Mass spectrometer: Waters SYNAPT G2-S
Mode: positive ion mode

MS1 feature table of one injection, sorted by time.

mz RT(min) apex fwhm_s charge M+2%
836.230 21.68 5.2e2 7 - -
909.228 21.68 7.1e2 7 - -
689.193 21.68 4.3e2 5 - -
333.035 21.71 4.7e2 7 - -
154.084 21.75 5.7e2 6 - -
753.225 21.76 5.1e2 9 - -
366.404 21.76 4.6e2 8 - -
232.916 21.76 4.5e2 12 - -
763.212 21.76 4.3e2 7 - -
948.273 21.77 4.4e2 9 - -
240.229 21.77 6.3e2 27 - -
415.029 21.77 5.8e2 6 - -
873.250 21.82 5.4e2 7 - -
1132.301 21.85 6.3e2 6 - -
710.194 21.86 7.2e2 12 1 -
947.261 21.86 4.9e2 4 1 -
1059.272 21.92 4.7e2 17 - -
327.375 21.92 7.3e2 11 - -
97.990 21.92 4.2e2 7 - -
269.299 21.93 5.1e2 17 - -
688.189 21.93 8.4e2 50 - -
836.214 21.93 6.2e2 3 - -
763.202 21.93 5.9e2 10 - -
333.036 21.93 5.7e2 4 - -
1133.295 21.96 4.6e2 14 - -
985.260 21.96 4.3e2 6 1 -
208.872 21.97 4.5e2 17 - -
341.012 21.97 4.2e2 9 - -
710.191 21.97 5.6e2 11 - -
515.229 21.97 5.1e2 10 - -
324.731 21.97 4.8e2 7 - -
528.508 21.97 4.4e2 3 - -
688.196 21.97 5.4e2 4 - -
91.053 21.99 4.2e2 5 - -
1131.283 22.04 8.0e2 5 - -
613.164 22.04 5.7e2 6 - -
873.255 22.04 5.6e2 8 - -
710.198 22.09 7.1e2 20 - -
530.521 22.11 4.6e2 22 - -
522.588 22.11 4.3e2 22 - -
752.233 22.14 7.4e2 11 - -
910.249 22.14 6.0e2 3 1 -
1059.278 22.14 4.2e2 29 - -
128.117 22.15 4.8e2 26 - -
948.270 22.15 4.6e2 15 - -
1131.310 22.20 8.2e2 3 - -
332.884 22.21 4.4e2 10 - -
376.349 22.21 4.4e2 9 - -
873.251 22.24 8.2e2 6 1 50
111.090 22.24 6.6e2 10 - -
1131.281 22.27 4.1e2 10 - -
429.081 22.31 6.4e2 25 - -
182.079 22.32 5.2e2 16 - -
689.186 22.32 4.8e2 5 - -
1058.286 22.32 6.8e2 9 - -
202.177 22.32 5.9e2 17 - -
240.229 22.37 8.2e2 2 - -
943.296 22.37 4.6e2 11 - -
332.985 22.38 5.2e2 13 - -
949.264 22.38 4.9e2 5 - -
614.175 22.39 5.4e2 9 - -
503.094 22.39 4.1e2 10 - -
282.047 22.40 4.2e2 9 - -
538.155 22.41 7.0e2 10 - -
460.477 22.41 5.7e2 1 - -
721.495 22.41 4.8e2 10 - -
332.370 22.41 4.3e2 6 2 -
333.004 22.53 4.3e2 27 - -
947.267 22.54 7.1e2 6 - -
488.501 22.54 6.7e2 4 - -
985.259 22.54 4.3e2 12 - -
281.046 22.56 7.8e2 23 - -
571.590 22.56 4.8e2 5 - -
515.224 22.57 5.4e2 11 - -
346.341 22.57 5.2e2 5 - -
570.586 22.58 7.6e2 9 - -
910.224 22.61 4.8e2 5 - -
332.955 22.61 4.7e2 4 - -
415.030 22.61 4.4e2 10 - -
763.207 22.62 5.2e2 9 - -
837.222 22.63 4.4e2 19 1 -
985.257 22.63 5.4e2 6 - -
516.527 22.73 4.9e2 5 - -
984.246 22.73 6.7e2 7 - -
388.392 22.73 5.2e2 5 - -
376.351 22.73 5.2e2 12 - -
327.376 22.77 4.8e2 4 - -
281.046 22.78 7.7e2 24 - -
215.253 22.78 5.3e2 17 - -
570.591 22.79 7.9e2 8 - -
503.098 22.79 5.4e2 17 - -
269.095 22.80 7.2e2 23 - -
280.092 22.82 5.8e2 26 - -
374.336 22.84 4.7e2 10 - -
346.304 22.84 4.6e2 4 - -
340.705 22.84 4.6e2 6 - -
1058.273 22.85 7.5e2 8 1 -
388.385 22.85 6.9e2 3 - -
909.253 22.85 6.8e2 7 - -
402.405 22.85 5.6e2 10 - -
570.585 22.86 7.0e2 7 - -
710.194 22.86 6.9e2 18 - -
332.914 22.86 5.0e2 4 - -
332.810 22.86 4.2e2 6 - -
874.253 22.86 4.5e2 8 - -
1054.293 22.92 6.5e2 6 - -
332.973 22.92 4.8e2 9 - -
516.234 22.96 7.6e2 12 - -
332.364 22.96 4.2e2 1 - -
332.909 22.99 4.8e2 4 - -
253.114 22.99 4.5e2 8 - -
324.732 22.99 4.2e2 16 - -
613.166 23.01 6.0e2 7 - -
128.117 23.02 4.5e2 6 - -
613.174 23.03 7.6e2 20 - -
332.296 23.06 4.2e2 5 - -
984.265 23.06 5.3e2 7 - -
333.017 23.06 5.0e2 7 - -
753.225 23.08 4.5e2 2 - -
327.376 23.08 5.1e2 26 - -
285.328 23.09 7.7e2 5 - -
111.091 23.14 5.9e2 9 - -
1131.313 23.14 4.1e2 8 - -
873.252 23.17 5.4e2 3 - -
1133.297 23.18 4.5e2 11 - -
243.283 23.18 4.4e2 8 - -
762.210 23.18 8.0e2 10 - -
570.588 23.18 7.4e2 21 - -
753.234 23.19 4.2e2 9 - -
613.171 23.23 8.2e2 28 - -
333.008 23.23 4.2e2 11 - -
710.194 23.24 6.0e2 7 - -
488.501 23.25 5.3e2 10 - -
614.471 23.25 4.8e2 3 - -
280.091 23.26 5.8e2 14 - -
571.591 23.26 4.3e2 6 - -
837.222 23.28 6.4e2 19 - -
129.102 23.30 6.1e2 6 - -
551.627 23.37 6.0e2 10 - -
332.956 23.37 5.2e2 9 - -
710.186 23.37 4.3e2 7 1 -
873.247 23.41 5.2e2 20 - -
753.220 23.41 4.3e2 16 - -
333.041 23.42 4.5e2 5 - -
332.991 23.45 4.6e2 2 - -
326.729 23.46 4.5e2 4 - -
522.588 23.46 4.3e2 20 - -
333.035 23.46 5.0e2 4 - -
333.048 23.46 4.1e2 9 - -
327.375 23.46 6.9e2 11 - -
346.305 23.46 4.5e2 12 - -
118.085 23.50 4.2e2 3 - -
614.166 23.52 6.2e2 8 - -
194.115 23.52 4.3e2 4 - -
366.403 23.52 4.2e2 9 - -
688.194 23.54 4.8e2 7 - -
1059.282 23.54 4.5e2 7 - -
516.233 23.63 6.2e2 21 - -
488.505 23.63 5.7e2 16 - -
332.299 23.64 5.4e2 1 2 -
542.557 23.65 5.1e2 5 - -
873.252 23.65 4.1e2 4 - -
1058.283 23.65 6.9e2 15 - -
766.255 23.65 4.5e2 8 - -
256.961 23.67 5.4e2 13 - -
332.885 23.67 4.6e2 3 - -
984.268 23.69 7.1e2 4 - -
280.092 23.70 6.5e2 31 - -
949.270 23.72 4.9e2 10 - -
332.902 23.72 4.3e2 3 - -
551.626 23.73 6.1e2 8 - -
240.228 23.73 7.4e2 8 1 -
215.254 23.73 6.2e2 17 - -
324.731 23.73 4.9e2 10 - -
947.272 23.73 4.8e2 8 - -
985.255 23.73 4.8e2 25 - -
503.098 23.73 4.6e2 13 1 -
202.177 23.74 5.5e2 8 - -
688.194 23.74 5.1e2 8 - -
460.470 23.74 8.2e2 8 - -
332.867 23.85 4.3e2 9 - -
154.084 23.89 5.0e2 3 - -
182.078 23.90 4.8e2 36 - -
688.179 23.90 5.3e2 4 - -
332.974 23.90 4.4e2 5 - -
614.169 23.91 4.2e2 9 - -
422.464 23.94 4.9e2 17 - -
333.030 23.94 4.8e2 8 - -
984.267 23.95 7.5e2 11 - -
333.042 23.96 5.3e2 1 - -
910.249 23.96 6.3e2 8 - -
332.891 23.96 5.2e2 7 - -
269.093 23.96 4.5e2 4 - -
911.238 23.96 4.4e2 10 - -
762.217 24.01 4.2e2 10 - -
571.590 24.01 4.2e2 10 - -
752.233 24.05 6.1e2 11 - -
522.590 24.05 4.1e2 13 - -
836.235 24.07 4.5e2 14 - -
911.242 24.11 4.5e2 7 - -
947.271 24.12 5.2e2 10 - -
332.821 24.16 4.1e2 3 - -
149.024 24.17 6.5e2 20 - -
503.098 24.17 6.0e2 6 - -
984.246 24.17 5.1e2 11 - -
570.585 24.18 8.5e2 14 - -
515.228 24.18 4.9e2 5 - -
170.126 24.18 4.6e2 11 - -
1059.277 24.18 4.2e2 7 1 -
346.338 24.18 4.8e2 8 - -
873.253 24.23 8.0e2 6 - -
948.263 24.23 4.8e2 6 - -
766.256 24.23 4.1e2 37 - -
1131.304 24.25 7.1e2 10 - -
324.731 24.27 4.2e2 11 - -
542.560 24.28 4.5e2 1 - -
571.590 24.29 4.5e2 6 - -
538.155 24.29 7.7e2 26 - -
948.268 24.30 5.0e2 3 - -
763.213 24.30 4.3e2 5 - -
570.577 24.33 4.2e2 4 - -
333.048 24.33 4.2e2 5 - -
335.339 24.33 5.3e2 3 - -
332.374 24.33 4.7e2 1 - -
530.519 24.33 4.5e2 5 - -
215.252 24.33 4.5e2 11 - -
985.254 24.34 4.8e2 5 - -
768.238 24.34 4.1e2 21 - -
326.729 24.38 4.2e2 5 - -
710.195 24.39 5.9e2 17 - -
332.939 24.39 4.4e2 15 - -
1057.264 24.41 4.2e2 8 - -
327.375 24.47 4.2e2 22 - -
516.229 24.50 5.4e2 13 1 -
949.267 24.50 4.9e2 1 - -
984.244 24.51 5.6e2 5 - -
753.223 24.52 5.2e2 5 - -
429.079 24.52 4.6e2 15 - -
332.964 24.52 4.5e2 13 - -
542.558 24.55 6.0e2 4 - -
983.271 24.57 7.4e2 3 - -
1132.277 24.57 4.7e2 4 - -
342.702 24.57 4.4e2 3 - -
947.273 24.57 5.8e2 11 - -
873.244 24.57 4.9e2 4 - -
516.237 24.58 4.5e2 9 - -
570.592 24.64 4.7e2 12 - -
111.090 24.68 7.0e2 6 - -
332.948 24.68 6.4e2 7 - -
346.306 24.68 5.0e2 9 - -
515.227 24.72 4.4e2 7 - -
984.270 24.73 6.2e2 9 - -
332.299 24.74 6.0e2 3 2 -
538.153 24.75 6.6e2 5 1 -
332.912 24.75 4.2e2 12 - -
763.200 24.77 4.5e2 12 - -
910.252 24.80 7.0e2 5 - -
1131.280 24.85 4.7e2 5 - -
688.199 24.85 4.8e2 7 - -
